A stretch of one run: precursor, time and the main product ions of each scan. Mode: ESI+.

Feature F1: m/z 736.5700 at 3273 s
dominant: 183.9932
major: 184.9976
minor: 185.9944
trace: 497.4457

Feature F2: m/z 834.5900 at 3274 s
dominant: 774.5941
major: 184.0392 / 775.5569
minor: 355.1023 / 371.1079 / 429.1258 / 445.1159 / 650.6346 / 651.6010 / 773.6288
trace: 267.0040 / 281.0671 / 341.0264 / 649.6555

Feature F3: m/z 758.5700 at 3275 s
dominant: 184.0150 / 698.5393
major: 699.5347
minor: 184.9409 / 574.5026 / 575.5582 / 697.5718
trace: 502.4565 / 503.2523 / 552.6616 / 573.5468 / 700.1493 / 739.8068 / 740.7087

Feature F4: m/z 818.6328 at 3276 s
dominant: 760.6011
major: 677.5649
minor: 184.0713 / 633.5432
trace: 676.6075 / 758.6820 / 761.3518 / 774.6218 / 775.6288 / 800.5736

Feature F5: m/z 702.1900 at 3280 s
dominant: 237.0152
major: 238.0081 / 239.0000
minor: 206.9915 / 311.0614 / 312.0974 / 313.1273 / 387.1177 / 561.5242 / 684.9198
trace: 355.0245 / 356.0974 / 357.0797 / 431.1314

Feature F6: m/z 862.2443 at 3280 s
dominant: 184.0368
major: 355.0857 / 371.1537 / 429.1341 / 445.1341 / 677.7296 / 802.6959
minor: 185.1630 / 267.0032 / 341.1385 / 775.7072 / 803.6833 / 843.7180 / 844.6348

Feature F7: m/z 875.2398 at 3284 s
dominant: 184.1266 / 292.1595 / 815.6139 / 816.5940 / 856.6514 / 857.6790
major: 690.7585 / 691.6617 / 814.4847 / 838.7700 / 839.6047 / 840.7698
minor: 591.4802 / 858.3207

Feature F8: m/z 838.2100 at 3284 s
dominant: 184.0413
major: 652.6737 / 653.6195
minor: 185.0275 / 357.1181 / 371.1205 / 372.1373 / 373.1815 / 431.1526 / 433.1414 / 447.1644 / 448.1000 / 449.1086 / 756.6260

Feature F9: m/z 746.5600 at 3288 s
dominant: 605.5798
minor: 184.0027 / 577.5829 / 603.6394 / 604.6798 / 703.5262
trace: 606.5570 / 728.7379

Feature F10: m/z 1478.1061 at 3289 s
dominant: 718.6982 / 744.7605
major: 717.7218 / 734.6805 / 760.7449 / 917.8127
minor: 716.5918 / 732.9445 / 742.9597 / 748.7917 / 758.7652 / 774.7767
trace: 775.7925 / 1419.0780

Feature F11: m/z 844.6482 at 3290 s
dominant: 659.6477
major: 703.6990 / 826.6215
minor: 183.9940 / 785.6500 / 786.6741 / 808.6775
trace: 588.3475 / 658.6507 / 660.4821 / 661.5164 / 784.5995 / 801.7297 / 827.6189

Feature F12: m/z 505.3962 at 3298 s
dominant: 447.2832
major: 105.0721 / 109.0999 / 123.0805 / 184.0709 / 240.9865 / 282.2583 / 353.1902 / 360.2025 / 417.2782 / 420.0742 / 440.3819 / 446.2700 / 482.8434

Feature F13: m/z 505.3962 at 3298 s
dominant: 487.3951
major: 283.0766 / 447.3512 / 460.0458 / 488.3571
minor: 281.0836 / 282.1447 / 364.2735 / 417.1039 / 445.4957 / 446.5400 / 470.4081 / 489.1932 / 497.1048

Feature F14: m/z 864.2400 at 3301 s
dominant: 183.9795 / 782.6302
major: 355.0520 / 679.6014 / 815.1907
minor: 184.9767 / 283.3161 / 371.1586 / 429.1522 / 445.1668 / 503.1786 / 577.4103 / 678.7454 / 805.5839

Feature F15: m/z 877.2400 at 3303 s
dominant: 816.5668 / 817.5819 / 858.7546 / 859.7001
major: 299.9640 / 478.4422 / 504.3563 / 534.1817 / 688.6681 / 760.7040 / 799.2544 / 818.6521 / 831.8055 / 840.9247

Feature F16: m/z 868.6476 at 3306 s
dominant: 683.6974 / 810.6445
minor: 184.0704 / 682.7145 / 783.6863 / 806.0972 / 808.8805 / 809.6781 / 850.6946
trace: 684.6610 / 756.5200 / 770.7136 / 819.2875 / 851.6450

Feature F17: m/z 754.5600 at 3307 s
dominant: 364.2875 / 365.2770 / 695.5210
major: 366.2450 / 389.2916 / 390.3032 / 391.2960 / 613.5812 / 736.6190
minor: 571.5317 / 694.6483
trace: 266.2413 / 366.9403 / 735.6084

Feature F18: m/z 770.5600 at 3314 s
dominant: 629.6014
minor: 184.0403 / 627.6652 / 628.7559 / 711.5787
trace: 184.9458 / 587.6244 / 630.3528 / 710.9060 / 727.5305

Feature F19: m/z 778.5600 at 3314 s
dominant: 184.0723
major: 386.2745
minor: 185.0758 / 186.0765 / 294.3144 / 295.3177 / 385.2722 / 387.2778 / 389.3024
trace: 93.0697 / 95.0854 / 107.0849 / 392.2922 / 393.2914

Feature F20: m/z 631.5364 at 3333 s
dominant: 613.5952
major: 342.3401 / 346.2582 / 612.7411 / 614.3914
minor: 163.1347 / 267.2317 / 341.3460 / 345.3236 / 347.2971 / 533.5266 / 557.5635 / 571.6165 / 574.5848

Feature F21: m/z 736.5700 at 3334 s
dominant: 184.0722
major: 185.0759
minor: 186.0766
trace: 124.9992 / 266.2833 / 267.2862

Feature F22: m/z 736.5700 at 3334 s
dominant: 184.0001
major: 185.0028
minor: 185.9940
trace: 266.2317 / 267.2961

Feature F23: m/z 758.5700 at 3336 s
dominant: 184.0228 / 698.5406
major: 294.2912 / 699.5120
minor: 574.5394 / 575.5427 / 617.6542 / 697.5741
trace: 281.0680 / 296.2985 / 603.6685 / 659.6378 / 660.5664 / 740.6700

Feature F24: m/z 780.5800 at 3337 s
dominant: 184.0721
major: 146.9809 / 390.3061
minor: 104.1064 / 389.3037 / 391.3093 / 575.4995 / 597.4799
trace: 95.0850 / 121.1005 / 132.1015 / 292.2973 / 293.3000 / 721.4625

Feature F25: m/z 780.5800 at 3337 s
dominant: 390.2781 / 391.2659
major: 389.3296 / 392.2378 / 721.5226 / 762.6215
minor: 393.2477 / 639.5897 / 761.6320
trace: 183.9704 / 394.3104 / 395.3301 / 597.5161 / 720.5687

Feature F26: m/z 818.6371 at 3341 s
dominant: 183.9989 / 633.6442
major: 676.6136 / 677.6029 / 758.6156 / 759.5874 / 760.6390 / 774.5941 / 775.5701 / 800.7678
minor: 550.3994 / 799.9220
trace: 634.7198 / 695.6814

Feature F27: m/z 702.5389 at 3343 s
dominant: 364.2876
major: 339.3408 / 390.3175
minor: 684.5963
trace: 266.3026 / 313.3060 / 365.0815

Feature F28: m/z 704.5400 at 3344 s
dominant: 184.0723 / 340.2914 / 341.2941
major: 339.2880
minor: 185.0761 / 313.2723 / 314.2756 / 315.2782 / 364.2596 / 365.2627 / 366.2650
trace: 266.2837 / 267.2863 / 686.5352

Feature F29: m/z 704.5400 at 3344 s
dominant: 364.2414 / 365.2377 / 366.2233
major: 340.2741 / 341.2786 / 391.2540 / 686.5618
minor: 184.0186 / 339.2773 / 390.2696 / 392.2808
trace: 313.2603 / 314.2561 / 315.2381

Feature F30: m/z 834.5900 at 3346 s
dominant: 774.6298 / 775.5913
major: 184.0366
minor: 649.5825 / 650.6033 / 651.5930 / 773.6035 / 776.6055 / 816.7258
trace: 355.1111 / 429.1991 / 627.5858 / 711.5764 / 747.6064

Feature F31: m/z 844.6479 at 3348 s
dominant: 659.6998
major: 786.6975
minor: 184.1238 / 703.7340 / 784.5835 / 785.6611 / 826.7081
trace: 185.1109 / 657.7039 / 658.7861 / 660.5797 / 682.6558 / 746.6648 / 809.6206

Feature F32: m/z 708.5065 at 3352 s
dominant: 495.2633 / 551.3254 / 607.3878
major: 184.0722
minor: 185.0758 / 663.4498
trace: 186.0767 / 266.2827 / 439.2010 / 584.5345

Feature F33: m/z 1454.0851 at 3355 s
dominant: 718.6356 / 719.6857 / 720.6302 / 734.7766 / 735.6849 / 736.6644
major: 748.7494
minor: 450.4360 / 733.7584 / 750.7264 / 756.8749 / 877.7825 / 919.8215 / 1454.1038

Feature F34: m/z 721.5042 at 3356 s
dominant: 183.9853
major: 184.9609 / 580.5636
minor: 185.9758 / 552.6088 / 578.5632 / 579.5624 / 597.6090 / 661.4894 / 703.5834
trace: 480.3780 / 481.4012 / 676.6699 / 702.6530

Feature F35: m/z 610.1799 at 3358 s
dominant: 355.0682
major: 221.0833 / 285.0084
minor: 149.0442 / 239.0938 / 266.9978 / 281.0499 / 299.0605 / 344.9749 / 400.9831 / 415.0348 / 418.9934
trace: 167.0546 / 225.0419

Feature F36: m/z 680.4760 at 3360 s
dominant: 662.5574 / 663.5849
major: 539.6173 / 561.6011 / 583.5246 / 624.4271 / 635.5595
minor: 184.0972 / 311.2808 / 441.3194 / 535.6091 / 599.6729 / 608.5519 / 617.6183

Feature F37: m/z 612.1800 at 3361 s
dominant: 355.0681 / 357.0658
major: 149.0441 / 221.0831 / 285.0082 / 287.0052 / 356.0686
minor: 223.0796 / 239.0936 / 281.0497 / 299.0603 / 301.0573 / 402.9807 / 417.0336

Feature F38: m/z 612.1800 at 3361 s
dominant: 355.0966 / 357.0535
major: 356.0901
minor: 373.1034 / 579.1529 / 595.0403
trace: 221.0309 / 223.0478 / 281.0714 / 282.0769 / 283.0258 / 357.6864 / 371.0963 / 372.1159

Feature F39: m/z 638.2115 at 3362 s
dominant: 519.1382 / 581.2481 / 582.2375 / 619.5713 / 620.5844 / 621.3885
major: 283.2103 / 284.2811 / 305.3307 / 309.3240 / 311.3089 / 355.0439 / 429.1062 / 592.6064

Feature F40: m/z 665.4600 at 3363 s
dominant: 496.2667 / 497.2695
major: 440.2044 / 441.2069
minor: 384.1416 / 385.1443 / 439.2007 / 495.2639 / 553.3340
trace: 101.8567 / 184.0722 / 328.0754 / 383.1394 / 552.3266

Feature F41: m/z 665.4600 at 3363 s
dominant: 609.4645
major: 608.6547
minor: 552.4442 / 553.4336 / 610.2434
trace: 607.6345

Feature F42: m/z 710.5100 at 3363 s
dominant: 552.3287 / 553.3318 / 609.3936
major: 496.2664 / 497.2692 / 608.3906 / 665.4562
minor: 292.2980 / 495.2629 / 551.3256
trace: 440.2045 / 441.2062 / 607.3916 / 664.4485

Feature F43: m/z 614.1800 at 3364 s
dominant: 357.0655 / 359.0633
major: 149.0440 / 221.0832 / 223.0795 / 287.0047 / 355.0677 / 356.0686 / 358.0659
minor: 241.0905 / 283.0459 / 285.0081 / 301.0567 / 404.9781

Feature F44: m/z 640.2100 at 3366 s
dominant: 307.3832 / 622.5003
major: 283.3271 / 355.1975 / 431.1960 / 559.7350 / 577.7657 / 603.8665 / 621.6550
minor: 219.2600 / 255.3109 / 520.8934 / 583.2992 / 623.6057

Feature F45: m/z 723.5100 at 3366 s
dominant: 599.5448
major: 664.4846
minor: 184.0496 / 577.6736 / 600.3428 / 625.5447 / 680.5092 / 705.6451 / 706.6854
trace: 417.4935 / 666.0162 / 677.6506 / 678.6257 / 704.9268

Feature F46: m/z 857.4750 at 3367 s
dominant: 195.0348
major: 116.9675
minor: 184.0724
trace: 146.9819 / 163.1684 / 305.9790 / 363.1669 / 461.9789 / 472.2326 / 570.6526 / 599.8234 / 640.8134 / 651.5925 / 674.5106

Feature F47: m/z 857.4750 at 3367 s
dominant: 194.9997
major: 797.5490
minor: 672.8027 / 798.6233 / 839.7834
trace: 184.1078 / 306.0569 / 601.2976 / 674.6604 / 769.6772 / 770.6609 / 772.6719 / 799.8102 / 838.8195

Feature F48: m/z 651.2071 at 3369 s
dominant: 341.3802 / 632.7325 / 633.7930
major: 184.1213 / 353.3166 / 377.2999 / 595.4814 / 606.6003
minor: 267.2960 / 559.4569 / 590.6014 / 592.7390 / 594.7746 / 605.7125

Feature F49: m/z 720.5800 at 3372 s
dominant: 184.0722
major: 185.0759
minor: 186.0766
trace: 124.9988 / 720.5773

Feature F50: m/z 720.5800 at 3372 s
dominant: 184.0356
major: 185.0832
minor: 186.0446 / 480.4121 / 579.6458
trace: 436.4425 / 478.4003 / 479.4030 / 551.5601 / 577.6274 / 578.5667 / 702.7507

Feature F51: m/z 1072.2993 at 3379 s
dominant: 1038.1902
major: 355.0815 / 356.1094
minor: 281.0132 / 341.0934 / 342.0411 / 371.1927 / 429.1463 / 430.2237 / 446.1501 / 503.1675 / 504.2097 / 1022.0526 / 1036.8033

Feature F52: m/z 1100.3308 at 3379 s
dominant: 355.0172 / 356.0154 / 429.2070 / 1038.3811
major: 281.0225 / 341.0349 / 371.0615 / 430.1573 / 445.1844 / 502.9249 / 504.1147 / 1037.5142
minor: 372.1015 / 498.3697

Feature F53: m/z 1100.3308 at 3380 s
dominant: 355.0590 / 429.0864 / 503.1249
major: 281.0448 / 340.9749 / 371.0894 / 445.1261 / 1037.2194
minor: 250.9525 / 267.0346 / 325.0184 / 498.4883 / 519.2313 / 577.0404

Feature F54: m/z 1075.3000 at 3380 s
dominant: 1040.3352
major: 355.1695 / 356.0851 / 1039.6351
minor: 281.1318 / 357.1381 / 371.2255 / 372.1539 / 429.1366 / 430.1709 / 431.1198 / 432.2899 / 504.1207 / 505.2039

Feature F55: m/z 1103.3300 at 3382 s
dominant: 355.1277 / 357.1191 / 1040.3431
major: 266.9578 / 343.0869 / 356.1390 / 357.9971 / 429.0781 / 430.1552 / 431.0489 / 432.0672 / 503.1764 / 504.1354 / 505.1906

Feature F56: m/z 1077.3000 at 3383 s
dominant: 1042.1705
minor: 281.1423 / 355.0728 / 356.1064 / 357.0881 / 358.1439 / 359.0467 / 429.0566 / 431.2097 / 432.1714 / 505.2289 / 506.2065 / 1026.1722 / 1041.0001

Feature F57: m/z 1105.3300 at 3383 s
dominant: 281.1002 / 284.0603 / 355.1166 / 356.0786 / 357.0563 / 358.0776 / 430.1050 / 431.1711 / 432.1927 / 447.1014 / 505.1733 / 506.1369 / 943.1249 / 1042.3359

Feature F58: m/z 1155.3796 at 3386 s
dominant: 415.3936 / 475.3303 / 520.3380 / 734.8500 / 750.8289 / 788.7921 / 791.8838 / 1091.9116
major: 588.7123 / 752.0305 / 755.6309 / 756.8573 / 1138.2147 / 1139.0315

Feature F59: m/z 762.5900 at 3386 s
dominant: 184.0482
major: 185.0399
minor: 186.0368 / 663.5146
trace: 294.3629 / 378.3143 / 607.4189 / 719.5736

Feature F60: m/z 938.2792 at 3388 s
dominant: 355.0945 / 429.0831 / 889.1442 / 903.2863
major: 341.0938 / 371.1442 / 445.0915 / 651.1971
minor: 281.0950 / 681.2454 / 878.7297 / 882.2427 / 920.8306 / 938.2689

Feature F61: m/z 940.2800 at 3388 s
dominant: 891.1973
major: 357.1008 / 429.1265 / 430.0688 / 431.0513 / 905.2465
minor: 324.9050 / 341.0534 / 355.0708 / 445.2664 / 752.9186 / 812.7552 / 875.0909 / 921.9705

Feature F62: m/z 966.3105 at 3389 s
dominant: 355.0848 / 429.0872
major: 281.0808 / 341.0021 / 445.2211 / 889.0774 / 903.3556
minor: 267.0391 / 371.0893 / 503.2035 / 519.2400 / 947.7289
trace: 295.1407 / 948.8630

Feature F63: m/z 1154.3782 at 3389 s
dominant: 355.0925 / 672.5452 / 689.6371 / 992.9974 / 995.7581 / 1013.1967 / 1016.9038 / 1119.7544 / 1137.1730
major: 724.6066 / 789.1128 / 970.1202 / 1034.7975 / 1108.8110

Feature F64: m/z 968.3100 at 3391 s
dominant: 429.1474 / 430.1578 / 431.1961 / 891.0886
major: 282.1391 / 355.2029 / 356.1329 / 357.1461 / 447.1566
minor: 281.1237 / 341.0189 / 342.0644 / 505.1562 / 627.7361

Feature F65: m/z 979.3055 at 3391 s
dominant: 961.0063 / 962.0251
major: 604.6785 / 749.5281 / 804.8923 / 839.6971 / 917.1343 / 918.0563
minor: 520.5649 / 574.9592 / 599.6743 / 797.6321 / 830.3691 / 833.5760

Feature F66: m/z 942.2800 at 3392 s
dominant: 907.2352
major: 429.1226 / 431.1073 / 432.1533 / 520.2336 / 892.1294 / 893.2933 / 924.7656
minor: 342.8905 / 371.1036 / 373.0724 / 433.1307 / 643.7290 / 882.1407

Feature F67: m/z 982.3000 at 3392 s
dominant: 356.0920 / 923.9001 / 963.8260 / 964.7438
major: 283.1240 / 311.2129 / 502.6753 / 505.0205 / 698.5836 / 809.7830 / 833.9303 / 900.5090 / 926.8535 / 946.6892

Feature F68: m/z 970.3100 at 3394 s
dominant: 356.0746 / 429.1993 / 431.1511 / 432.2156 / 893.2195 / 907.4561
major: 355.1098 / 358.1627 / 359.2012 / 430.1762 / 433.1775 / 445.3442 / 786.6656 / 906.7889

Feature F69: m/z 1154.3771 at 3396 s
dominant: 1119.1287 / 1136.0281 / 1136.9705
major: 588.6815 / 740.6714 / 769.5067 / 886.8690 / 970.8085 / 995.9888 / 1021.6418 / 1037.1852 / 1067.8108 / 1080.9338 / 1086.1523

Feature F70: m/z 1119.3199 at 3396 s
dominant: 1101.5042 / 1102.8844
major: 407.2690 / 469.3881 / 509.3769 / 613.7986 / 637.1501 / 703.7847 / 733.4620 / 774.8884 / 944.8474 / 957.1292 / 1042.7385 / 1059.7489

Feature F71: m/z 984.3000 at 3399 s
dominant: 965.8782 / 966.9572
major: 281.0834 / 310.9457 / 331.2239 / 615.3973 / 635.6935 / 645.4266 / 723.8038 / 774.9207 / 824.5988 / 826.2657 / 843.6262 / 967.7007

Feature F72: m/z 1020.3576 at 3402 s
dominant: 754.5704 / 879.9796 / 890.8125 / 1004.0531
major: 486.3435 / 583.4581 / 615.7751 / 688.5370 / 715.8857 / 732.0327 / 790.3662 / 923.0009 / 932.8485 / 964.2145

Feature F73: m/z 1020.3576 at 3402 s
dominant: 961.8411 / 993.7454
major: 305.3174 / 408.2721 / 613.5411 / 625.1165 / 695.5190 / 771.6259 / 808.9374 / 821.2190 / 835.8871 / 957.9694 / 963.6810 / 1002.7882

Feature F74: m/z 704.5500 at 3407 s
dominant: 184.0722 / 340.2912
major: 339.2877 / 341.2939 / 563.5366
minor: 185.0758 / 313.2721 / 314.2752 / 364.2594 / 365.2627
trace: 266.2836 / 267.2859 / 315.2780 / 366.2651

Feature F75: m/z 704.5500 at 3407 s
dominant: 563.5821
major: 365.2716
minor: 184.0463 / 340.2991 / 341.3156 / 364.2729 / 366.2690 / 686.6286
trace: 339.2845 / 390.3093 / 391.2996 / 392.2967 / 564.4192

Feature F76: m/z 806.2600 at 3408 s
dominant: 237.0778
major: 238.0784 / 239.0744
minor: 184.0721 / 311.0963
trace: 163.0592 / 223.0622 / 299.0578 / 312.0977 / 313.0933

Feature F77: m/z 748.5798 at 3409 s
dominant: 184.0273
minor: 364.2720 / 385.3061 / 607.6077
trace: 185.0937 / 510.4048 / 605.6548 / 606.6311 / 705.6234 / 730.6676 / 748.5814

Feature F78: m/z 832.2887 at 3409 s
dominant: 146.9810 / 184.0722 / 649.5114
minor: 185.0756 / 237.0771 / 355.0680 / 478.3262 / 627.5296 / 648.5606 / 773.5063
trace: 299.0600 / 341.3026 / 359.0299 / 489.2315

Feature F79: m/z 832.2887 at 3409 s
dominant: 773.5901
minor: 647.5706 / 649.5897 / 755.2069 / 772.6744
trace: 184.1030 / 237.1448 / 355.1673 / 478.4045 / 691.7346 / 774.5994 / 789.6108 / 813.9042 / 814.7325

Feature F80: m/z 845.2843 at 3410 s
dominant: 785.5901 / 786.5544
minor: 183.9758 / 659.5530 / 660.7598 / 703.5973 / 704.6869 / 784.9650 / 801.7032 / 802.6879 / 826.7799 / 827.8462
trace: 661.5996 / 722.5912

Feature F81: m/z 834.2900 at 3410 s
dominant: 775.6077
minor: 184.0190 / 651.6152 / 774.6587
trace: 355.0777 / 649.5846 / 650.5609 / 693.6245 / 747.6018 / 757.3885 / 773.6295 / 776.7184 / 791.5967

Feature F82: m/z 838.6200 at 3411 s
dominant: 183.9931
major: 653.6017
minor: 184.9860 / 756.6057 / 778.6455 / 779.6406
trace: 186.0008 / 652.6675 / 654.6068 / 761.5605 / 777.8218 / 780.7233 / 791.5956 / 819.9254

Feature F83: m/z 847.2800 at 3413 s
dominant: 706.7090 / 787.5802
major: 184.1161 / 788.6718
minor: 664.7916 / 705.7577 / 828.9779 / 829.8356
trace: 478.4614 / 582.4769 / 647.0568 / 662.7421 / 663.7098 / 817.9589

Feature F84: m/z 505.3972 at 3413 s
dominant: 487.4636
major: 281.1260 / 283.0521 / 447.3855 / 460.1995
minor: 223.1253 / 282.2057 / 364.3153 / 375.3366 / 417.1446 / 442.2910 / 445.3600 / 469.4276 / 488.4427

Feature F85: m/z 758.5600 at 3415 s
dominant: 184.0283 / 698.5607
major: 617.6088 / 699.5464
minor: 574.5504 / 697.5854
trace: 281.0211 / 294.2672 / 503.2643 / 575.5385 / 633.6382 / 659.6034 / 660.6071 / 740.7346

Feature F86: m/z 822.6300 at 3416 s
dominant: 184.0155 / 681.6337
minor: 763.5808 / 822.6294
trace: 184.9137 / 639.6017 / 680.6992 / 682.5613 / 740.6595 / 762.5881 / 777.5829 / 778.6407 / 779.6582 / 804.7633

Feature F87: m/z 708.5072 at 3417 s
dominant: 495.2631 / 551.3250 / 607.3876
minor: 184.0721 / 663.4490
trace: 185.0757 / 186.0769 / 439.2005

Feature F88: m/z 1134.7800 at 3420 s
dominant: 1116.8022
major: 630.7567
minor: 648.7380 / 954.8622 / 971.7236 / 972.7720
trace: 612.9313 / 740.8274 / 792.7084 / 810.7211 / 1018.0092 / 1061.0939 / 1071.7982 / 1118.1223

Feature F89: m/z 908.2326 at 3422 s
dominant: 355.0677
major: 281.0496 / 285.0080 / 299.0603 / 341.0162 / 359.0265
minor: 149.0441 / 223.0620 / 225.0411 / 266.9979 / 429.0866
trace: 167.0540 / 305.9780 / 371.1016

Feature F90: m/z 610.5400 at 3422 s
dominant: 355.0678
major: 221.0829
minor: 149.0441 / 239.0935 / 281.0495 / 283.2613 / 285.0079 / 299.0602 / 400.9816 / 415.0342 / 418.9935
trace: 266.9979 / 337.2707 / 489.0494

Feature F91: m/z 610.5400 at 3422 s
dominant: 355.1221
major: 313.3002 / 575.5883
minor: 281.0370 / 283.2867 / 337.3169 / 356.0945 / 371.1344 / 593.4862
trace: 221.0651 / 263.2301 / 311.3834 / 577.1894 / 592.5229

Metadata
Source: Mus musculus
Instrument: LTQ Orbitrap Velos
Run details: material: lung; time: 2 days; method: lipidomics LC-MS/MS positive mode, LTQ Orbitrap Velos
Title: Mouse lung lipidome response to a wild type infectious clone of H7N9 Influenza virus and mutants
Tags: omics, lipidomics, H7N9
MassIVE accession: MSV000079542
